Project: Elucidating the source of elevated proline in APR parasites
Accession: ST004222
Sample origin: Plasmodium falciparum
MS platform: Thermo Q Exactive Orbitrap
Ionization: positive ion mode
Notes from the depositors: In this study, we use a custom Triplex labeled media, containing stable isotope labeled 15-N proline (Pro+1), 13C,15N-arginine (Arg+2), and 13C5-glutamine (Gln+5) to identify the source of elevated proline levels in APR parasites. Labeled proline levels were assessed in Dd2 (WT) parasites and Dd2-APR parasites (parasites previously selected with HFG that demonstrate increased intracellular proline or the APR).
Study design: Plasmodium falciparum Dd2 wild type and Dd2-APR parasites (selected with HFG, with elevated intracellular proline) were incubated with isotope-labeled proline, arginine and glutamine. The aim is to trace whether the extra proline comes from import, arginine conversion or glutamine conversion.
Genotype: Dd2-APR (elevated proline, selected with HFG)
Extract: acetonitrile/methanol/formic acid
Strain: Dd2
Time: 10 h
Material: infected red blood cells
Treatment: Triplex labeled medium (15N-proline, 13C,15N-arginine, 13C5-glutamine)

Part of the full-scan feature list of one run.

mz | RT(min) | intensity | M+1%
228.098 | 5.90 | 2.1e5 | -
299.306 | 5.91 | 3.2e5 | -
126.066 | 5.92 | 4.2e5 | -
455.189 | 5.92 | 3.1e5 | 23
258.109 | 5.92 | 2.3e5 | -
319.223 | 5.92 | 2.1e5 | -
250.080 | 5.93 | 9.7e5 | -
432.281 | 5.93 | 3.5e5 | 23
214.170 | 5.93 | 1.7e5 | -
353.353 | 5.94 | 7.2e5 | -
280.091 | 5.94 | 2.9e5 | -
185.129 | 5.95 | 1.9e5 | -
123.092 | 5.95 | 1.9e5 | -
354.357 | 5.95 | 1.8e5 | -
343.332 | 5.95 | 1.7e5 | 25
142.123 | 5.96 | 4.5e5 | -
152.071 | 5.96 | 2.5e5 | -
173.108 | 5.97 | 1.0e6 | -
272.259 | 5.97 | 1.8e5 | -
111.020 | 5.98 | 2.3e5 | -
271.275 | 5.99 | 2.5e5 | -
287.889 | 5.99 | 2.0e5 | -
328.916 | 5.99 | 1.8e5 | -
263.074 | 5.99 | 1.7e5 | -
172.957 | 6.02 | 9.4e5 | -
139.988 | 6.02 | 7.4e5 | -
131.930 | 6.02 | 3.5e5 | -
174.954 | 6.02 | 3.3e5 | -
318.887 | 6.02 | 1.8e5 | -
127.073 | 6.03 | 3.6e5 | -
169.986 | 6.03 | 2.0e5 | -
189.124 | 6.04 | 1.0e6 | 11
80.948 | 6.04 | 2.3e5 | -
369.385 | 6.04 | 5.3e5 | 25
126.022 | 6.04 | 4.2e5 | -
110.020 | 6.06 | 9.8e5 | -
466.330 | 6.09 | 6.3e5 | 25
530.326 | 6.09 | 2.8e5 | 28
304.155 | 6.10 | 3.6e5 | -
203.053 | 6.12 | 6.0e5 | -
